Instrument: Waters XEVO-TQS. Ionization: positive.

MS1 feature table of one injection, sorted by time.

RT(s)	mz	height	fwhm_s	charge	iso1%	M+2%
93	138.745	2.2e6	17	-	-	-
93	70.155	2.2e6	8	-	-	-
93	129.779	2.2e6	15	-	-	-
93	138.873	2.2e6	15	-	-	-
93	185.046	2.1e6	10	-	-	-
94	123.503	3.3e6	13	-	-	-
94	138.553	2.8e6	7	-	-	-
94	141.307	2.6e6	14	-	-	-
94	180.435	2.5e6	22	-	-	-
94	132.085	2.5e6	13	-	-	-
95	141.435	2.4e6	15	-	-	-
95	138.809	2.3e6	8	-	-	-
95	166.218	2.0e6	11	-	-	-
96	143.292	3.6e6	14	-	-	-
96	85.141	3.3e6	17	-	-	-
96	132.021	3.1e6	16	-	-	-
96	123.567	2.7e6	20	-	-	-
96	85.269	2.5e6	10	-	-	-
96	167.115	1.7e6	6	-	-	-
97	84.565	2.1e6	8	-	-	-
98	140.666	3.0e6	23	-	-	-
98	219.177	2.7e6	20	-	-	-
98	74.894	2.7e6	10	-	-	-
98	55.873	2.4e6	11	-	-	-
98	140.538	2.3e6	11	-	-	-
99	87.639	2.8e6	9	-	-	-
99	157.125	2.5e6	21	-	-	-
99	55.681	2.0e6	7	-	-	-
99	182.868	1.9e6	5	-	-	-
100	181.459	2.9e6	25	-	-	-
100	133.622	2.1e6	19	-	-	-
101	85.077	3.4e6	22	-	-	-
101	199.326	2.8e6	28	-	-	-
101	118.892	2.6e6	9	-	-	-
101	218.857	2.5e6	11	-	-	-
101	139.321	2.4e6	14	-	-	-
101	156.548	2.1e6	15	-	-	-
101	134.262	1.9e6	8	-	-	-
102	113.192	2.6e6	10	-	-	-
102	171.085	2.5e6	16	-	-	-
102	55.937	2.5e6	11	-	-	-
102	101.857	2.3e6	8	-	-	-
102	133.814	2.2e6	22	-	-	-
102	106.148	2.2e6	5	-	-	-
103	87.447	4.2e6	222	-	-	-
103	219.241	2.7e6	12	-	-	-
103	161.479	2.3e6	6	-	-	-
103	99.807	1.9e6	8	-	-	-
104	134.198	3.0e6	12	-	-	-
104	279.370	2.7e6	13	-	-	-
104	199.390	2.6e6	8	-	-	-
104	139.001	2.5e6	8	-	-	-
104	177.873	2.1e6	7	-	-	-
105	162.312	3.1e6	8	-	-	-
106	347.820	4.3e6	9	-	-	-
106	61.253	3.6e6	90	-	-	-
106	347.884	3.5e6	6	-	-	-
106	150.464	2.6e6	6	-	-	-
106	100.192	1.8e6	10	-	-	-
107	348.012	4.9e6	9	-	-	-
107	130.996	3.0e6	6	-	-	-
107	56.001	3.0e6	11	-	-	-
108	158.469	5.9e6	81	-	-	-
108	347.756	4.9e6	5	-	-	-
108	198.878	4.8e6	47	-	-	-
108	198.750	3.6e6	21	-	-	-
108	218.921	3.0e6	16	-	-	-
108	144.316	2.8e6	41	-	-	-
108	142.523	2.7e6	25	-	-	-
109	142.011	7.9e6	16	-	-	-
109	164.297	7.8e6	4	-	-	-
109	142.075	7.7e6	19	-	-	-
109	158.341	7.7e6	34	-	-	-
109	165.642	7.6e6	8	-	-	-
109	165.514	7.3e6	7	-	-	-
109	183.124	7.1e6	9	-	-	-
109	165.962	7.1e6	5	-	-	-
109	207.010	7.0e6	5	-	-	-
109	205.281	6.9e6	6	-	-	-
109	165.578	6.8e6	13	-	-	-
109	143.804	6.8e6	8	-	-	-
109	183.060	6.8e6	11	-	-	-
109	183.252	6.7e6	5	-	-	-
109	199.646	6.6e6	18	-	-	-
109	121.646	6.3e6	10	-	-	-
109	182.868	6.2e6	5	-	-	-
109	158.405	6.2e6	10	-	-	-
109	143.868	6.1e6	6	-	-	-
109	166.282	6.1e6	10	-	-	-
109	163.400	6.1e6	8	-	-	-
109	141.499	6.1e6	11	-	-	-
109	206.818	6.0e6	7	-	-	-
109	181.395	5.9e6	6	-	-	-
109	147.006	5.8e6	7	-	-	-
109	200.351	5.7e6	24	-	-	-
109	183.637	5.6e6	15	-	-	-
109	143.996	5.6e6	7	-	-	-
109	143.740	5.6e6	11	-	-	-
109	184.725	5.4e6	7	-	-	-
109	199.518	5.4e6	7	-	-	-
